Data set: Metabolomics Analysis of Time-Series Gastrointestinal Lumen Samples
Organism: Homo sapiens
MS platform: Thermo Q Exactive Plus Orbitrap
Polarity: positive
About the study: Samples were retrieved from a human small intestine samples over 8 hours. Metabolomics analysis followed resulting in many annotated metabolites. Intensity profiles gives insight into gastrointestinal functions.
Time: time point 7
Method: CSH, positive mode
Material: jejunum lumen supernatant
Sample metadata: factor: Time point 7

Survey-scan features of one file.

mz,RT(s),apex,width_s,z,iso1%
640.3482,66,1.2e5,4,-,-
214.0747,67,3.6e5,33,-,-
478.2951,67,1.9e5,4,-,-
285.1628,67,1.6e5,3,-,-
392.3024,67,1.0e5,2,-,-
581.3106,67,9.8e4,4,-,-
330.2205,67,1.4e5,3,-,-
313.1448,68,4.1e5,3,1,20
485.2895,68,3.3e5,4,1,25
335.1268,68,2.7e5,3,-,-
331.1683,68,2.3e5,4,1,23
376.2263,68,1.7e5,4,-,-
198.1963,69,1.2e5,16,-,-
214.0325,70,4.9e5,7,1,12
467.2791,70,1.6e5,4,1,16
214.0678,70,1.4e5,6,-,-
504.3079,70,1.3e5,4,-,-
135.1021,70,5.7e5,9,-,-
570.3580,71,1.8e5,4,1,43
314.3066,71,1.1e5,4,-,-
295.2281,71,2.0e5,5,-,-
269.2486,71,1.9e5,4,-,-
600.2830,71,1.2e5,2,-,-
740.2696,71,9.9e4,4,-,-
130.0829,72,5.4e5,3,-,-
610.3121,72,4.1e5,3,1,30
130.0860,72,3.6e5,3,-,-
340.2844,72,2.8e5,3,-,-
558.2977,72,2.7e5,3,1,33
1061.6586,72,2.4e5,2,1,56
604.2943,72,1.8e5,4,1,42
520.1231,72,1.6e5,3,-,-
130.3337,72,1.5e5,3,-,-
538.4599,72,1.3e5,4,-,-
130.3368,72,1.1e5,3,-,-
398.3281,72,3.7e5,4,1,32
634.4549,72,1.0e5,3,-,-
300.2910,73,2.1e5,4,-,-
590.4286,73,2.0e5,4,1,46
502.3304,73,1.0e5,4,-,-
500.2769,73,4.2e5,3,1,25
546.4023,73,3.1e5,4,1,34
522.2587,73,2.6e5,3,1,14
324.2182,73,4.6e5,4,1,23
502.3757,73,3.4e5,4,1,34
399.2523,73,1.2e5,3,-,-
279.1601,74,4.9e5,3,1,20
214.0301,74,3.5e5,3,-,-
458.3496,74,2.0e5,5,1,34
301.1421,74,2.4e5,3,-,-
214.9577,74,1.0e5,16,-,-
135.1020,75,6.0e5,2,-,-
214.0361,75,3.3e5,4,-,-
258.2802,75,2.9e5,4,1,12
620.4398,75,1.1e5,2,-,-
214.0646,75,1.1e5,9,-,-
196.1620,76,1.3e5,12,-,-
576.4134,76,1.1e5,2,-,-
346.8821,76,9.8e4,12,-,-
308.2807,76,5.3e5,3,1,14
291.2541,76,5.0e5,3,1,20
336.3120,76,2.2e5,3,1,22
158.0353,76,1.0e5,7,-,-
511.3053,77,1.3e5,3,1,21
488.3598,77,1.1e5,3,-,-
532.3864,77,1.0e5,3,-,-
568.3404,77,1.2e5,3,-,-
672.4195,77,9.7e4,3,-,-
488.2767,78,6.3e5,4,1,28
510.2586,78,4.0e5,4,1,35
572.2299,78,1.4e5,4,-,-
578.2466,78,1.0e5,4,-,-
332.3325,78,9.6e4,3,-,-
140.0687,78,9.5e4,7,-,-
135.1021,78,5.4e5,4,-,-
214.1505,78,3.9e5,6,-,-
295.2282,78,1.7e5,4,-,-
640.2177,78,1.0e5,3,-,-
413.2679,79,9.8e4,6,-,-
498.3809,79,4.1e5,3,1,41
518.3235,79,1.7e5,3,1,17
198.1968,79,1.2e5,12,-,-
300.2910,80,5.8e5,3,1,18
214.0331,80,5.0e5,7,1,13
282.2803,80,2.7e5,3,1,22
322.2730,80,2.6e5,3,-,-
298.3479,80,1.0e5,3,-,-
471.3811,80,9.6e4,3,-,-
417.4066,81,1.4e5,4,-,-
343.3333,81,1.1e5,10,-,-
288.9232,81,4.7e5,12,-,-
356.2809,81,4.0e5,4,1,19
372.3488,81,3.4e5,4,1,22
444.3336,81,3.1e5,3,1,25
394.3310,81,1.8e5,4,-,-
454.2947,81,1.2e5,3,-,-
213.2286,81,1.2e5,6,-,-
428.3389,81,9.6e4,5,-,-
400.3073,81,4.6e5,3,1,25
384.3124,81,1.6e5,6,-,-
258.0985,81,1.5e5,49,-,-
216.9236,81,9.5e4,11,-,-
214.0364,82,3.0e5,7,-,-
198.1775,82,2.7e5,31,-,-
488.3600,82,1.8e5,3,-,-
278.8943,82,1.9e5,12,-,-
226.9521,83,2.5e5,12,-,-
152.9477,83,9.7e4,12,-,-
214.0299,83,3.1e5,7,-,-
356.9108,83,2.0e5,12,-,-
196.1810,83,1.6e5,45,-,-
196.1791,83,1.4e5,47,-,-
214.1164,83,1.0e5,3,-,-
460.8699,83,9.9e4,2,-,-
196.2199,83,9.5e4,6,-,-
125.9867,84,2.0e5,22,-,-
167.0135,84,1.0e5,6,-,-
562.3974,84,1.0e5,2,-,-
539.3211,85,6.4e5,3,1,27
534.3656,85,6.1e5,4,1,36
355.2854,85,1.8e5,2,-,-
677.3743,85,1.4e5,2,-,-
135.1020,85,5.5e5,6,-,-
198.1774,85,2.4e5,2,-,-
332.3322,85,2.4e5,3,-,-
654.2995,85,1.7e5,7,-,-
703.3896,86,3.7e5,4,-,-
499.4082,86,3.5e5,2,-,-
493.3034,86,3.5e5,2,-,-
214.1443,86,3.0e5,5,-,-
518.8245,86,2.4e5,3,-,-
214.0341,86,5.0e5,8,-,-
1258.8169,86,3.4e5,2,-,-
1018.6390,86,2.8e5,2,2,110
1198.7249,86,2.6e5,3,1,48
602.2762,86,1.9e5,5,-,-
762.9821,86,5.6e5,3,2,107
1261.3229,86,5.0e5,3,2,112
526.3067,86,4.0e5,2,2,44
1044.6427,86,3.5e5,3,-,-
499.3041,86,3.3e5,4,-,-
796.9759,86,2.6e5,3,2,85
831.4712,86,2.6e5,2,-,-
357.3011,86,1.3e5,2,-,-
1042.6379,86,9.6e4,3,-,-
580.2939,87,6.0e5,5,-,-
184.0741,87,5.7e5,3,-,-
1010.6507,87,4.3e5,3,-,-
1047.6528,87,1.5e5,4,-,-
478.3314,87,5.9e5,3,1,40
1081.6464,87,4.6e5,4,1,65
599.4421,87,3.9e5,3,-,-
540.3797,87,3.7e5,4,-,-
799.9846,87,3.7e5,3,2,100
481.2935,87,3.0e5,3,-,-
129.5784,87,2.9e5,4,-,-
124.5844,87,2.7e5,3,-,-
129.5812,87,2.4e5,4,-,-
124.5870,87,1.9e5,4,-,-
1018.6958,87,1.4e5,2,-,-
648.2812,87,1.1e5,4,-,-
544.3398,88,6.5e5,3,-,-
1039.6749,88,6.2e5,2,-,-
949.6285,88,3.0e5,2,-,-
554.3956,88,2.8e5,5,-,-
304.1769,89,1.6e5,4,-,-
476.2762,89,3.0e5,3,-,-
576.2822,89,2.3e5,6,-,-
214.1095,89,1.7e5,5,-,-
510.2769,90,3.1e5,2,1,39
302.3066,90,1.7e5,4,-,-
498.2584,90,1.4e5,3,-,-
716.2689,90,1.4e5,2,-,-
214.1492,90,4.9e5,7,-,-
480.3105,90,1.7e5,3,-,-
214.1129,90,1.5e5,4,-,-
214.0645,90,1.4e5,4,-,-
196.1800,91,1.5e5,23,-,-
534.3653,91,1.0e5,3,-,-
198.1969,91,1.1e5,4,-,-
539.3209,91,9.7e4,3,-,-
435.2734,92,1.1e5,4,-,-
520.3423,92,1.0e5,3,-,-
196.1619,93,1.2e5,3,-,-
216.9236,93,1.0e5,5,-,-
214.1455,93,4.1e5,3,-,-
601.3374,93,2.8e5,3,1,28
583.3267,94,2.3e5,4,1,37
448.2922,94,3.1e5,3,1,21
142.0043,94,2.6e5,7,-,-
698.4343,94,1.9e5,3,1,35
425.2163,94,1.7e5,3,-,-
403.2340,94,1.6e5,3,-,-
352.2470,94,1.5e5,3,-,-
214.1518,95,1.9e5,3,-,-
196.1188,95,9.5e4,6,-,-
606.3107,96,2.1e5,3,-,-
602.2979,96,1.8e5,3,-,-
680.3150,96,1.6e5,4,-,-
522.1452,96,1.4e5,4,-,-
